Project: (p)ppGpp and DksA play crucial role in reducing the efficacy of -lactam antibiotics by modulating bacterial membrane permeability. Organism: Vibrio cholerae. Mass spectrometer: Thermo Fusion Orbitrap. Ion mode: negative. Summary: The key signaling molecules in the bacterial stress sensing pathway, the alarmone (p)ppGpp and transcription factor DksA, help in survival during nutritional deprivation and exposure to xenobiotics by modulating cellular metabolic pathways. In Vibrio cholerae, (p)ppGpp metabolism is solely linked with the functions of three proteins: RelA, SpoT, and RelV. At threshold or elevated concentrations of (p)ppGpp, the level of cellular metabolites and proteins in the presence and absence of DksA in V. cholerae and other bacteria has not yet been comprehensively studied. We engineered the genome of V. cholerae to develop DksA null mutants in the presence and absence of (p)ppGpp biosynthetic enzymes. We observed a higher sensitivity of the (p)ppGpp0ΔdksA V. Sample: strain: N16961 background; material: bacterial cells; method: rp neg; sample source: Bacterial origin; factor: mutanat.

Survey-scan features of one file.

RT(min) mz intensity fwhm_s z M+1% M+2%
0.05 205.9233 2.7e4 10 - - -
0.05 155.8969 2.6e4 10 - - -
0.05 196.8849 2.5e4 15 - - -
0.05 213.9166 2.5e4 11 - - -
0.05 299.8243 2.4e4 6 - - -
0.05 178.9043 2.1e4 10 - - -
0.05 92.9198 1.5e4 11 - - -
0.08 212.8847 3.0e4 17 - - -
0.08 168.8870 2.3e4 20 - - -
0.17 540.8212 1.2e4 19 - - -
0.17 91.2347 5.1e3 14 - - -
0.17 76.0119 5.0e3 21 - - -
0.17 384.8625 4.9e3 16 - - -
0.17 185.9474 3.6e3 21 - - -
0.20 327.9070 4.8e3 19 - - -
0.23 175.9416 4.4e3 18 - - -
0.26 220.1470 1.0e4 25 - - -
0.26 360.8814 4.6e3 25 - - -
0.26 608.8093 4.2e3 12 - - -
0.26 617.2252 3.4e3 18 - - -
0.29 233.9359 5.2e3 25 - - -
0.29 542.8220 5.0e3 11 - - -
0.29 456.8615 4.7e3 18 - - -
0.32 136.8630 3.0e4 19 - - -
0.32 138.8600 8.3e3 14 - - -
0.32 168.9489 4.3e3 21 - - -
0.32 123.0279 3.5e3 21 - - -
0.32 173.0067 3.5e3 16 - - -
0.32 108.9355 3.4e3 12 - - -
0.32 149.9367 3.0e3 9 - - -
0.35 230.7664 6.0e3 11 - - -
0.35 412.8522 3.8e3 18 - - -
0.35 294.8308 3.8e3 9 - - -
0.38 236.9297 2.1e4 14 - - -
0.38 136.8617 9.5e3 19 - - -
0.38 184.9159 8.1e3 5 - - -
0.38 232.7640 7.7e3 12 - - -
0.38 306.8593 7.0e3 12 - - -
0.38 523.7745 5.9e3 16 - - -
0.38 234.7617 5.1e3 11 - - -
